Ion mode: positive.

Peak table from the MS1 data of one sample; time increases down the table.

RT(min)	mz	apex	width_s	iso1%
9.51	105.072	6.1e0	13	-
9.51	546.712	4.1e0	7	-
9.52	125.970	2.2e1	6	-
9.52	188.974	4.1e0	4	-
9.52	133.931	4.1e0	7	-
9.52	244.897	4.1e0	5	-
9.54	118.968	1.0e1	11	-
9.54	149.935	1.0e1	8	-
9.54	253.870	3.9e0	8	-
9.56	243.888	2.7e1	5	-
9.56	119.959	1.6e1	17	-
9.56	281.051	7.2e0	7	-
9.56	106.519	5.1e0	9	-
9.57	187.931	2.3e1	11	-
9.57	185.928	2.0e1	29	-
9.57	245.887	1.4e1	9	-
9.57	112.520	6.1e0	6	-
9.61	111.520	1.4e1	8	-
9.62	100.962	1.8e1	12	-
9.62	153.132	1.0e1	7	-
9.62	142.965	8.5e0	9	-
9.64	125.966	2.7e1	19	-
9.64	241.891	1.6e1	9	-
9.64	109.974	1.2e1	11	-
9.66	118.964	1.1e1	17	-
9.66	102.510	1.1e1	14	-
9.66	291.890	1.0e1	11	-
9.66	410.793	3.0e0	8	-
9.68	113.019	8.1e0	7	-
9.71	182.965	2.6e1	16	-
9.71	187.930	2.3e1	7	-
9.71	126.967	1.0e1	13	-
9.74	178.992	2.3e1	9	-
9.74	184.926	1.9e1	19	-
9.76	130.970	1.1e1	14	-
9.76	263.898	4.8e0	6	-
9.76	239.889	4.7e0	7	-
9.78	128.954	1.7e1	20	-
9.78	102.507	1.6e1	15	-
9.79	297.088	1.6e1	22	-
9.79	281.061	1.0e1	8	-
9.81	141.989	1.5e1	7	-
9.81	124.963	1.4e1	11	-
9.81	156.970	7.1e0	7	-
9.83	310.172	9.1e0	14	-
9.83	304.854	8.8e0	9	-
9.85	119.962	1.7e1	10	-
9.85	158.007	1.1e1	7	-
9.85	313.916	7.1e0	8	-
9.86	188.118	1.1e1	8	-
9.86	258.856	3.2e0	10	-
9.88	184.932	2.5e1	10	-
9.88	125.969	2.5e1	5	-
9.88	142.991	2.1e1	7	-
9.90	270.874	4.1e0	8	-
9.90	100.656	3.0e0	7	-
9.91	112.960	1.6e1	27	-
9.91	189.928	1.2e1	11	-
9.93	171.152	9.1e0	6	-
9.95	178.996	1.4e1	12	-
9.95	108.962	1.4e1	7	-
9.95	144.966	8.1e0	9	-
9.96	182.968	2.6e1	13	-
10.00	113.017	5.1e0	8	-
10.02	155.971	1.2e1	10	-
10.02	162.993	3.0e0	8	-
10.03	185.928	2.1e1	12	-
10.03	183.924	8.1e0	5	-
10.03	128.034	7.9e0	21	-
10.03	211.431	7.1e0	12	-
10.05	187.931	2.3e1	27	-
10.05	184.926	2.0e1	19	-
10.05	300.870	1.1e1	7	-
10.05	153.128	1.1e1	9	-
10.05	111.117	9.1e0	6	-
10.05	199.178	8.3e0	8	-
10.05	118.963	7.1e0	16	-
10.05	258.896	6.1e0	9	-
10.07	243.886	2.6e1	6	-
10.07	119.961	1.7e1	24	-
10.07	153.962	1.3e1	16	-
10.07	111.973	9.1e0	7	-
10.08	293.888	1.0e1	12	-
10.08	250.871	1.0e1	7	-
10.08	209.190	9.1e0	14	-
10.08	179.074	8.1e0	11	-
10.08	102.014	5.1e0	6	-
10.10	241.888	1.4e1	13	-
10.12	135.118	2.6e1	15	-
10.12	100.958	1.3e1	8	-
10.12	116.973	1.1e1	13	-
10.12	224.001	1.0e1	9	-
10.13	250.866	1.2e1	6	-
10.13	310.173	7.1e0	11	-
10.13	300.882	6.7e0	7	-
10.13	130.970	4.1e0	13	-
10.15	187.928	2.7e1	28	-
10.15	154.974	2.6e1	19	-
10.15	102.508	1.5e1	8	-
10.15	153.130	1.3e1	17	-
